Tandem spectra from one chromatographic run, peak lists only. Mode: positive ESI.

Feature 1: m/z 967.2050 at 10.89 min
Ion m/z                 relative abundance %
===============================================
489.3372                6
488.3380                9
476.3277                6
475.3219                30
474.3205                100
457.3144                24
456.3096                60
439.2961                4
438.2994                16
422.2697                5
421.2808                3
420.2910                3
378.2244                4
368.2936                4
360.2151                6
332.2198                3

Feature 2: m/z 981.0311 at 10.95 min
Ion m/z                 relative abundance %
===============================================
869.3798                3
490.3435                11
489.3388                32
488.3359                100
470.3259                11
439.2761                3
146.0816                6

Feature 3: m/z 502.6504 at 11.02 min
Ion m/z                 relative abundance %
===============================================
485.3468                5
484.3411                15
407.2624                9
406.2574                28
396.3252                4
388.2478                4
379.2680                11
378.2630                38
360.2518                3
350.2336                5
343.1869                3
336.2180                4
310.2025                3
308.1862                3
270.1704                9
235.0957                3
233.1519                4
227.1050                3
225.1631                3
215.1435                4
209.1331                3
207.1011                6
202.1077                14
201.1651                4
197.1326                4
195.1172                3
189.1643                4
187.1486                7
183.1154                3
175.1116                3
173.1323                3
172.0979                4
171.1180                4
163.1125                5
161.1001                9
160.0975                100

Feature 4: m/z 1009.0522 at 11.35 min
Ion m/z                 relative abundance %
===============================================
518.3715                11
517.3699                42
516.3676                100
516.3008                25
515.2970                64
287.1636                3

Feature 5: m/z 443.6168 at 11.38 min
Ion m/z                 relative abundance %
===============================================
426.3322                35
409.3205                100
408.3225                69
384.3126                39
366.3013                82
365.3143                28
268.2664                31
217.1292                45
175.1191                48

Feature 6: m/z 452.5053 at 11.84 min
Ion m/z                 relative abundance %
===============================================
313.2626                3
312.2609                25
311.2584                100
293.2471                1
281.2668                4
280.2630                14
237.2216                4
216.0634                3
198.0545                1

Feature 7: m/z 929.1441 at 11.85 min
Ion m/z                 relative abundance %
===============================================
474.2613                3
454.2787                8
453.2782                30
452.2763                100
435.2679                5
434.2653                25
431.2121                2
392.2294                3
391.2240                10
317.9446                3
312.2600                17
311.2575                78
281.2645                4
280.2643                8
216.0627                4

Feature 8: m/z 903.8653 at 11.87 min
Ion m/z                 relative abundance %
===============================================
454.2851                5
453.2801                18
452.2762                100
435.2687                5
434.2641                20
428.3557                4
427.3517                16
392.2231                3
391.2226                5
313.2661                3
312.2611                8
311.2577                39
280.2632                4
216.0643                4

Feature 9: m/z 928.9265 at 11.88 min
Ion m/z                 relative abundance %
===============================================
474.2588                3
454.2816                7
453.2790                30
452.2761                100
435.2675                5
434.2647                22
427.3530                3
391.2208                8
312.2614                10
311.2575                56
280.2652                4
216.0613                5

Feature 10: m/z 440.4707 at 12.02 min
Ion m/z                 relative abundance %
===============================================
379.2224                4
300.2617                27
299.2578                100
268.2617                12
216.0632                4

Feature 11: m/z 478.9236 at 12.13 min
Ion m/z                 relative abundance %
===============================================
461.3226                3
443.3170                2
403.2844                4
347.2226                3
340.2835                2
339.2812                4
338.2766                24
337.2733                100
327.2333                3
313.2125                2
311.2038                2
307.2816                2
306.2787                11
295.2045                3
273.1848                2
263.2379                3
245.2261                3
241.1599                2
239.1801                3
227.1789                3
225.1636                4
223.1495                2
216.0623                2
215.1791                2
213.1643                2
193.1598                2
189.1642                2
185.1330                2
175.1487                2
173.1320                2
171.1172                2
169.0853                3
165.1266                4
163.1488                2
161.1334                2
159.1181                2

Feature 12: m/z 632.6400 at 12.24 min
Ion m/z                 relative abundance %
===============================================
615.3494                5
614.3477                17
597.3400                12
596.3391                29
579.3313                4
578.3276                16
561.3189                3
560.3171                9
542.3077                5
478.2211                3
461.2193                5
460.2127                17
443.2067                6
442.2025                25
425.1941                3
424.1918                10
414.2076                9
406.1830                4
396.1988                6
384.2003                4
372.1967                3
366.1861                4
354.1869                5
320.1320                4
296.1302                6
288.1401                3
279.1232                7
278.1205                34
268.1371                3
262.1226                4
252.1237                4
251.1288                20
250.1257                100
222.0948                13
189.1286                3
165.1273                4

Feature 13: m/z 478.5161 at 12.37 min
Ion m/z                 relative abundance %
===============================================
415.2838                4
339.2754                6
338.2771                29
337.2729                100
311.2586                4
307.2794                7
307.2255                4
306.2777                21
263.2375                7
245.2266                5

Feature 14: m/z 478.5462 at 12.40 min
Ion m/z                 relative abundance %
===============================================
460.2754                2
339.2811                5
338.2760                31
337.2733                100
311.2576                9
307.2822                4
306.2789                15
263.2360                4
216.0659                3
198.0550                2

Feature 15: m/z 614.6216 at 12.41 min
Ion m/z                 relative abundance %
===============================================
597.3389                11
596.3377                21
579.3317                7
578.3300                20
561.3210                5
560.3185                4
472.2496                4
462.2079                4
460.2148                19
454.2404                4
443.2045                3
442.2051                14
414.2101                10
400.1912                4
398.2145                4
396.1985                5
384.1962                5
382.1810                4
373.2032                7
372.1967                9
358.1848                4
354.1866                9
337.2758                5
296.1316                4
293.1884                4
278.1208                22
268.1351                7
266.1201                5
252.1207                4
251.1287                13
250.1259                100
165.1263                6

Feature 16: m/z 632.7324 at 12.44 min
Ion m/z                 relative abundance %
===============================================
616.3530                3
615.3530                11
614.3503                30
598.3419                3
597.3430                12
596.3398                32
580.3310                2
579.3319                8
578.3285                17
560.3170                6
472.2506                3
461.2173                6
460.2141                18
443.2057                3
442.2038                12
424.1932                4
414.2084                7
396.1982                6
384.1982                3
382.1819                3
373.2014                3
372.1980                11
358.1832                2
355.1911                3
354.1878                12
296.1312                4
279.1233                4
278.1209                22
268.1361                7
267.1266                3
266.1209                6
252.1228                3
251.1293                14
250.1264                100
222.0948                2
165.1276                3

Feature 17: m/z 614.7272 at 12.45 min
Ion m/z                 relative abundance %
===============================================
598.3411                8
597.3420                22
596.3404                54
580.3284                5
579.3313                10
578.3286                23
561.3224                4
560.3173                11
542.3083                4
490.2600                3
473.2505                4
461.2165                6
460.2135                21
442.2045                12
432.2194                5
424.1921                6
415.2133                5
414.2089                10
396.1956                7
384.1964                5
382.1826                6
373.2007                4
372.1970                14
358.1817                5
354.1870                12
296.1280                4
279.1236                4
278.1207                24
276.1411                3
268.1361                6
267.1256                4
266.1218                5
252.1222                6
251.1284                14
250.1260                100
189.1279                3

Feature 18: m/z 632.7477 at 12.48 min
Ion m/z                 relative abundance %
===============================================
616.3533                4
615.3531                12
614.3500                34
598.3415                5
597.3427                14
596.3394                40
580.3303                3
579.3304                8
578.3284                21
560.3170                8
472.2511                3
461.2176                7
460.2143                20
454.2390                3
443.2062                4
442.2023                13
424.1925                4
415.2110                3
414.2086                10
402.2080                3
400.1924                3
396.1978                7
384.1980                4
382.1825                3
372.1978                12
358.1820                4
355.1899                4
354.1877                13
296.1311                4
279.1231                5
278.1205                25
268.1358                7
266.1206                6
252.1225                5
251.1289                17
250.1262                100

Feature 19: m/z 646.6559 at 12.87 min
Ion m/z                 relative abundance %
===============================================
629.3671                11
628.3657                34
612.3585                10
611.3599                14
610.3529                42
593.3491                9
592.3428                29
574.3312                7
504.2762                6
486.2661                7
475.2323                6
474.2296                17
468.2553                6
457.2243                8
456.2211                9
438.2076                5
428.2253                17
412.2268                6
410.2144                10
398.2139                9
396.1991                5
387.2165                6
386.2145                12
373.2349                5
372.1983                9
369.2080                5
368.2045                8
278.1203                23
268.1357                7
267.1296                5
266.1205                6
264.1411                14
252.1233                7
251.1276                15
250.1260                100
165.1281                8

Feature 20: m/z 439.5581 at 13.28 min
Ion m/z                 relative abundance %
===============================================
421.2720                56
403.2607                34
379.2639                46
353.2101                100
335.2002                45
307.2417                36
293.2258                45
287.1631                40
275.1770                34
265.1944                45
251.1792                66
249.1636                84
247.1473                41
239.1793                42
237.1631                61
235.1483                65
227.1412                36
225.1630                58
223.1479                70
221.1337                40
213.1634                61
211.1474                93
210.1398                35
209.1326                88
207.1167                55
203.1074                35
201.1637                52
199.1478                82
197.1329                94
195.1171                73
187.1468                64
185.1325                64
183.1163                45
173.1336                50
171.1170                54
157.1015                40

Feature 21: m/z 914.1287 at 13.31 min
Ion m/z                 relative abundance %
===============================================
897.5778                25
896.5741                54
895.5704                100
878.5642                25
877.5605                30
817.4856                27
799.4739                30
457.2930                53
455.2773                42
440.2859                31
439.2835                94
421.2721                29
353.2095                24
343.1898                40
325.1783                40
305.1747                21
287.1637                23
253.1929                23
241.1935                23
239.1801                26
237.1627                22
231.1738                26
225.1120                26
223.1480                22
217.1574                22
215.1787                33
215.1432                22
213.1634                32
211.1474                21
205.1592                22
203.1434                24
201.1645                41
199.1487                29
197.1328                30
193.1592                42
185.1322                26

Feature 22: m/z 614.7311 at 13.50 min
Ion m/z                 relative abundance %
===============================================
599.3401                3
598.3419                9
597.3416                26
596.3391                75
580.3346                2
579.3324                5
578.3292                14
560.3156                7
462.2160                4
461.2183                17
460.2141                42
443.2063                7
442.2038                23
414.2067                2
396.1981                3
384.2011                4
373.2045                3
372.2002                6
358.1817                2
354.1902                3
332.1666                2
311.2017                4
304.1345                4
296.1332                4
279.1235                4
278.1204                23
269.1389                4
268.1363                27
267.1285                2
266.1213                5
252.1237                4
251.1291                16
250.1262                100
222.1304                4
189.1278                2
165.1281                4

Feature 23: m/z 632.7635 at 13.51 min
Ion m/z                 relative abundance %
===============================================
616.3522                2
615.3535                9
614.3494                25
598.3425                6
597.3428                20
596.3402                53
579.3322                5
578.3284                12
560.3166                4
542.3066                2
462.2161                3
461.2180                12
460.2149                42
443.2065                7
442.2039                21
430.2026                2
424.1929                2
414.2083                3
396.1982                2
384.1984                3
372.1993                4
354.1883                3
320.1310                2
311.1999                2
296.1307                5
279.1235                4
278.1210                20
269.1394                4
268.1364                23
267.1276                3
266.1206                6
252.1233                5
251.1292                15
250.1266                100
248.1098                2
165.1282                2

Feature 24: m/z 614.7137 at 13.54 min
Ion m/z                 relative abundance %
===============================================
598.3428                8
597.3429                28
596.3392                77
579.3312                5
578.3287                16
560.3192                3
542.3055                2
462.2109                4
461.2171                13
460.2139                44
443.2074                8
442.2035                25
430.2045                3
414.2092                5
400.1921                2
396.1978                4
388.1925                3
384.1987                2
372.1992                5
358.1828                2
354.1864                4
311.1992                4
296.1309                3
283.2067                2
279.1237                4
278.1209                23
270.1325                3
269.1392                4
268.1363                21
267.1279                3
266.1205                5
252.1209                4
251.1293                14
250.1261                100
248.1097                2
222.1309                2

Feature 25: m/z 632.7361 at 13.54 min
Ion m/z                 relative abundance %
===============================================
616.3533                3
615.3531                9
614.3503                23
598.3414                6
597.3425                22
596.3400                53
579.3314                5
578.3284                12
560.3170                4
462.2154                2
461.2169                11
460.2147                39
443.2068                6
442.2040                22
430.2029                2
424.1920                3
414.2093                4
396.1974                2
384.1986                3
372.1990                4
370.1833                2
358.1824                2
354.1870                3
311.1992                2
296.1310                6
283.2049                2
279.1236                4
278.1208                19
269.1399                4
268.1365                21
267.1272                2
266.1206                6
252.1234                3
251.1295                14
250.1265                100
248.1101                3

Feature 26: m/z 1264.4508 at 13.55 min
Ion m/z                 relative abundance %
===============================================
617.3542                3
616.3531                10
615.3531                36
614.3503                100
599.3423                2
598.3428                6
597.3420                17
596.3398                41
579.3289                1
578.3281                4
495.4781                1
461.2161                2
460.2150                5
442.2031                1
268.1372                1
250.1265                3

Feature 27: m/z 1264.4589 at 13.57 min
Ion m/z                 relative abundance %
===============================================
1221.9983               1
700.5239                1
634.3616                1
633.3660                3
632.3570                6
617.3549                3
616.3528                12
615.3535                36
614.3500                100
598.3419                6
597.3418                18
596.3392                40
579.3294                1
578.3263                1
561.3152                1
560.3128                2
496.4818                1
495.4761                2
461.2157                2
460.2129                4
455.2809                1
250.1253                3

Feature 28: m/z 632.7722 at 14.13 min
Ion m/z                 relative abundance %
===============================================
615.3522                7
614.3514                11
598.3419                12
597.3428                28
596.3391                77
580.3281                6
579.3303                24
578.3279                51
561.3217                9
560.3160                24
542.3115                7
495.4750                6
460.2142                19
454.2401                6
443.2073                7
442.2028                18
430.2038                13
402.2079                7
400.1923                10
384.1991                9
382.1827                8
373.2013                7
372.1977                21
370.1835                7
358.1826                6
354.1867                20
296.1309                11
278.1204                28
268.1356                15
267.1277                8
266.1207                21
251.1297                15
250.1262                100
248.1120                5
222.0947                6
189.1277                8

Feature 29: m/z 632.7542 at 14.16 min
Ion m/z                 relative abundance %
===============================================
615.3500                9
614.3497                10
598.3397                7
597.3424                27
596.3380                76
580.3301                9
579.3301                17
578.3286                50
561.3183                7
560.3179                17
542.3076                7
495.4750                17
461.2170                7
460.2129                19
452.2236                7
442.2046                14
430.2043                9
424.1945                8
402.2073                9
400.1927                10
373.2032                6
372.1997                27
358.1831                6
354.1881                15
296.1320                13
280.1185                7
278.1221                33
268.1364                17
267.1264                9
266.1207                19
252.1207                8
251.1290                14
250.1257                100
248.1097                8
207.1376                6
189.1275                7

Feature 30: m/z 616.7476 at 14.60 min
Ion m/z                 relative abundance %
===============================================
600.3571                11
599.3577                29
598.3550                72
582.3449                3
581.3472                10
580.3444                21
563.3358                4
562.3330                9
544.3212                5
462.2284                3
446.2204                8
445.2221                28
444.2195                100
428.2159                3
427.2114                12
426.2088                33
408.1970                6
398.2140                6
372.1985                7
358.1817                5
354.1890                3
320.1322                4
296.1312                7
279.1239                3
278.1207                17
277.1959                3
269.1385                6
268.1364                34
267.1271                5
266.1208                14
252.1222                4
251.1286                13
250.1259                86
248.1102                3
177.0924                3
165.1276                3

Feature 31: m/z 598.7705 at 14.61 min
Ion m/z                 relative abundance %
===============================================
582.3466                5
581.3450                16
580.3427                33
563.3369                6
562.3310                17
544.3242                8
462.2239                5
446.2177                8
445.2227                27
444.2193                100
428.2241                6
427.2097                10
426.2088                29
408.1978                4
399.2151                4
398.2168                5
384.1998                4
372.1991                7
358.1844                4
297.1362                4
296.1320                17
295.2062                4
279.1263                5
278.2017                3
278.1216                15
269.1398                9
268.1360                25
267.1254                5
266.1216                7
253.1233                5
252.1231                4
251.1298                9
250.1261                84
177.0900                4
165.1301                4

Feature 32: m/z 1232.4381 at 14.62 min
Ion m/z                 relative abundance %
===============================================
616.3644                3
601.3542                3
600.3577                12
599.3571                44
598.3548                100
582.3461                3
581.3457                7
580.3436                16
563.3353                2
562.3346                4
544.3236                2
463.2285                1
462.2302                3
446.2203                1
445.2231                7
444.2187                16
426.2115                2
278.1209                2
250.1248                2

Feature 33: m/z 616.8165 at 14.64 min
Ion m/z                 relative abundance %
===============================================
600.3579                8
599.3578                27
598.3545                63
582.3448                3
581.3464                8
580.3427                25
563.3384                4
562.3329                11
544.3231                4
462.2307                3
447.2205                3
446.2221                7
445.2224                26
444.2196                100
427.2116                9
426.2088                30
408.1966                5
398.2131                4
372.1981                7
358.1820                3
354.1891                3
322.1460                3
320.1305                2
296.1309                7
295.2048                3
279.1244                3
278.1201                13
269.1396                6
268.1364                25
267.1257                5
266.1205                9
252.1223                4
251.1286                11
250.1259                70
248.1101                3
222.1296                3

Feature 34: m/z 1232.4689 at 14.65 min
Ion m/z                 relative abundance %
===============================================
616.3660                3
601.3686                3
600.3551                10
599.3572                36
598.3539                100
582.3451                4
581.3461                8
580.3439                16
562.3350                4
462.2294                3
446.2156                2
445.2216                7
444.2193                19
426.2091                2
250.1250                2

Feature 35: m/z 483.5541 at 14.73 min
Ion m/z                 relative abundance %
===============================================
465.2925                5
424.2832                4
421.3076                6
389.2228                9
388.2155                24
387.2130                100
325.2138                7
313.2729                6
290.1484                3
275.1239                4

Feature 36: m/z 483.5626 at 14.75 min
Ion m/z                 relative abundance %
===============================================
462.3263                5
461.3230                22
444.3175                6
443.3156                22
388.2160                23
387.2126                100
347.2209                7
325.2162                7

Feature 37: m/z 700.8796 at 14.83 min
Ion m/z                 relative abundance %
===============================================
674.5120                5
561.5150                12
560.5101                40
559.5077                100
533.4937                7
395.2562                5
306.2812                7
302.2810                7
279.2703                4

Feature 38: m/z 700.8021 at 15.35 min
Ion m/z                 relative abundance %
===============================================
561.5139                11
560.5093                42
559.5065                100
558.5213                7
534.4944                4
533.4923                14
463.3382                5
395.2555                4
306.2786                6
304.2980                4
279.2664                9
261.2593                5

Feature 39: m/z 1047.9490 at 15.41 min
Ion m/z                 relative abundance %
===============================================
1030.5566               11
1029.5538               16
941.4791                12
940.4707                59
939.4708                100
894.4720                10
879.4405                12
573.2656                13
534.4946                10
533.4926                36
509.4848                10
480.2440                11

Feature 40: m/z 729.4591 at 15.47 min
Ion m/z                 relative abundance %
===============================================
727.5313                5
709.5322                4
688.5244                7
590.5432                22
589.5366                42
588.5323                100
587.5229                29
586.5168                45
572.5347                13
571.5264                19
570.5231                44
569.5106                10
568.5070                18
561.5184                7
560.5098                20
559.5060                49
552.5086                4
550.4942                6
365.3243                9
364.3191                25
362.3400                6
362.3037                20
337.2737                5
304.3001                8
302.2834                19
286.2636                9
285.2563                22
267.2574                4
266.2500                6
207.2109                9

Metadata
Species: Sorangium cellulosum
MS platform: maXis 4G
Medium: H medium
Strain: So ceGT47
Method: auto-MS2
Extract: culture extract
Study: Sorangium cellulosum So ce38 and So ceGT47, various media, auto-MS2 and SPL-MS2
